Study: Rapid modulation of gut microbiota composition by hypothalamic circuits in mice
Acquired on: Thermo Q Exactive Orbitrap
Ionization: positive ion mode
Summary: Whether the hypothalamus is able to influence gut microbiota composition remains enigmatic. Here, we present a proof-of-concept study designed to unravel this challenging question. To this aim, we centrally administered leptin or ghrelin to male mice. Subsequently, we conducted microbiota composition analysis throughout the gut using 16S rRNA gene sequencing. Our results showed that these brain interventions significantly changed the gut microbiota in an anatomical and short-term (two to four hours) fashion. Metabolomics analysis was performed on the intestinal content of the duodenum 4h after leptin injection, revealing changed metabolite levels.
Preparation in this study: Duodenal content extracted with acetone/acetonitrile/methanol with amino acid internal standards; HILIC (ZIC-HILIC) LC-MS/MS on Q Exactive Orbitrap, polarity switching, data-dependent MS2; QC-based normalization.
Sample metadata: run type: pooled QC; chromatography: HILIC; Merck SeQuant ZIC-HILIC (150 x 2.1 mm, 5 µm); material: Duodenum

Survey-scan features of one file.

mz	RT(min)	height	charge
112.896	10.75	3.2e5	-
136.940	10.75	1.8e5	-
79.995	10.75	9.1e4	-
780.206	10.75	5.6e4	-
79.992	10.80	1.0e6	-
458.770	10.80	1.0e6	-
376.806	10.80	5.8e5	-
542.731	10.80	5.2e5	-
79.986	10.80	4.7e5	-
460.768	10.80	4.6e5	-
544.729	10.80	2.7e5	-
190.912	10.80	2.4e5	-
294.843	10.80	2.3e5	-
626.692	10.80	2.2e5	-
126.921	10.80	2.2e5	-
210.882	10.80	2.0e5	-
106.951	10.80	1.4e5	-
139.915	10.80	1.2e5	-
79.993	10.86	4.5e5	-
274.873	10.86	2.0e5	-
79.994	10.86	1.7e5	-
139.095	10.86	9.7e4	-
82.985	10.86	9.5e4	-
79.979	10.86	9.0e4	-
79.997	10.86	7.8e4	-
79.981	10.86	6.3e4	-
321.131	10.86	6.0e4	-
84.066	10.86	5.8e4	-
127.086	10.91	5.1e5	-
113.071	10.91	4.6e5	-
73.076	10.91	3.7e5	-
103.087	10.91	3.3e5	-
115.087	10.91	3.3e5	-
97.076	10.91	2.9e5	-
120.102	10.91	2.4e5	-
128.082	10.91	2.1e5	-
141.102	10.91	1.9e5	-
140.082	10.91	1.8e5	-
145.097	10.91	1.7e5	-
112.087	10.91	1.5e5	-
139.087	10.91	1.4e5	-
101.071	10.91	1.3e5	-
124.087	10.91	1.1e5	-
348.176	10.91	9.3e4	-
143.118	10.91	8.9e4	-
170.092	10.91	8.2e4	-
155.118	10.91	6.7e4	-
365.157	10.91	5.8e4	-
102.128	10.91	4.8e4	-
157.097	10.96	3.8e5	-
81.047	10.96	1.3e5	-
284.160	10.96	1.1e5	-
156.102	10.96	9.0e4	-
116.082	10.96	9.0e4	-
96.057	10.96	7.8e4	-
177.102	11.02	1.2e6	1
148.004	11.02	8.8e5	-
310.176	11.02	8.7e5	1
141.066	11.02	8.0e5	-
146.165	11.02	5.8e5	-
152.022	11.02	3.8e5	-
185.960	11.02	2.4e5	-
143.081	11.02	1.9e5	-
189.052	11.02	1.2e5	-
133.099	11.02	1.1e5	-
172.097	11.02	7.5e4	-
432.280	11.02	6.8e4	-
145.133	11.02	6.3e4	-
97.040	11.02	4.7e4	-
160.076	11.07	7.2e5	1
245.186	11.07	5.8e5	-
215.069	11.07	4.8e5	-
347.192	11.07	3.2e5	-
520.509	11.07	2.5e5	-
432.245	11.07	2.0e5	-
116.107	11.07	1.8e5	-
147.076	11.07	1.5e5	-
372.310	11.07	7.1e4	-
184.985	11.07	5.0e4	-
213.123	11.13	1.1e6	-
215.139	11.13	6.7e5	-
117.066	11.13	4.8e5	-
333.176	11.13	3.9e5	-
502.261	11.13	2.9e5	-
188.103	11.13	2.2e5	-
157.108	11.13	1.9e5	-
306.166	11.13	1.5e5	-
276.155	11.13	1.3e5	-
110.060	11.13	1.1e5	-
374.203	11.13	6.7e4	-
91.052	11.18	1.2e6	-
102.055	11.18	1.1e6	-
322.106	11.18	3.5e5	-
124.073	11.18	2.0e5	-
758.569	11.18	1.6e5	-
93.059	11.18	1.5e5	-
344.227	11.18	1.1e5	-
90.032	11.23	9.0e5	-
132.066	11.23	7.8e5	-
132.105	11.23	4.9e5	-
